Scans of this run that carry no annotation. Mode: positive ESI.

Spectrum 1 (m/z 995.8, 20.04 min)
mz = [227.0, 242.9, 362.9, 441.3, 498.9, 508.9, 509.4, 510.4, 511.4, 702.9];
intensity = [357, 107, 132, 109, 140, 122, 999, 457, 122, 122];

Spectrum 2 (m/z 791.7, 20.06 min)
mz = [227.0, 362.9, 443.9, 462.4, 498.9, 702.9, 789.5, 789.5, 791.5, 791.7];
intensity = [105, 94, 72, 91, 72, 94, 73, 88, 110, 999];

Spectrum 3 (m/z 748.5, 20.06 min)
mz = [159.0, 203.9, 227.0, 447.9, 524.8, 634.0, 731.7, 744.7, 745.6, 748.5];
intensity = [96, 70, 233, 65, 65, 72, 69, 67, 69, 999];

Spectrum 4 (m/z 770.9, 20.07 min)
mz = [159.0, 216.9, 217.1, 227.0, 362.9, 430.9, 498.9, 566.9, 634.9, 702.9];
intensity = [351, 164, 148, 999, 236, 351, 451, 471, 201, 168];

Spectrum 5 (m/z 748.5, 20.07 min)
mz = [227.0, 227.2, 442.3, 451.2, 466.8, 496.3, 509.4, 519.2, 685.4, 748.5];
intensity = [200, 57, 66, 59, 62, 57, 85, 56, 81, 999];

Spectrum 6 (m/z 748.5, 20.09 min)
mz = [227.0, 266.0, 295.0, 318.2, 404.9, 430.9, 473.2, 498.9, 748.5, 748.7];
intensity = [46, 59, 44, 30, 32, 49, 32, 41, 999, 32];

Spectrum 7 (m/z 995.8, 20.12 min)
mz = [226.9, 294.9, 371.2, 442.9, 449.4, 504.4, 509.4, 510.4, 511.4, 995.8];
intensity = [71, 37, 39, 35, 46, 46, 999, 359, 49, 170];

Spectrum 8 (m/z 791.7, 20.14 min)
mz = [93.7, 149.2, 158.5, 227.0, 266.0, 306.9, 356.9, 401.0, 791.5, 791.7];
intensity = [87, 85, 114, 154, 89, 108, 95, 95, 95, 999];

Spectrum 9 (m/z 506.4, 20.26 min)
mz = [123.1, 149.1, 207.2, 245.2, 316.8, 408.6, 409.4, 410.4, 449.4, 504.4];
intensity = [238, 208, 256, 196, 193, 190, 999, 235, 319, 238];

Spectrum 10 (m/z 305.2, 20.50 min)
mz = [190.9, 208.9, 217.9, 262.9, 263.9, 263.9, 280.9, 281.9, 298.9, 305.2];
intensity = [67, 66, 64, 195, 59, 59, 107, 60, 62, 999];

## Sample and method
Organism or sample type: Peltigera hymenina (lichen)
Instrument: maXis
Preparation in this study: Lichen surface scraped with a needle, extracted with organic solvent (50:50 acetonitrile/water), analysed by UHPLC on a C18 column with Maxis Q-TOF, positive ESI, data-dependent MS/MS.
Method: UHPLC C18, Maxis Q-TOF, positive ESI
Extract: 50:50 acetonitrile/water
Material: lichen surface scrape
Project: Peltigera sp Lichen Average Surface Scrape
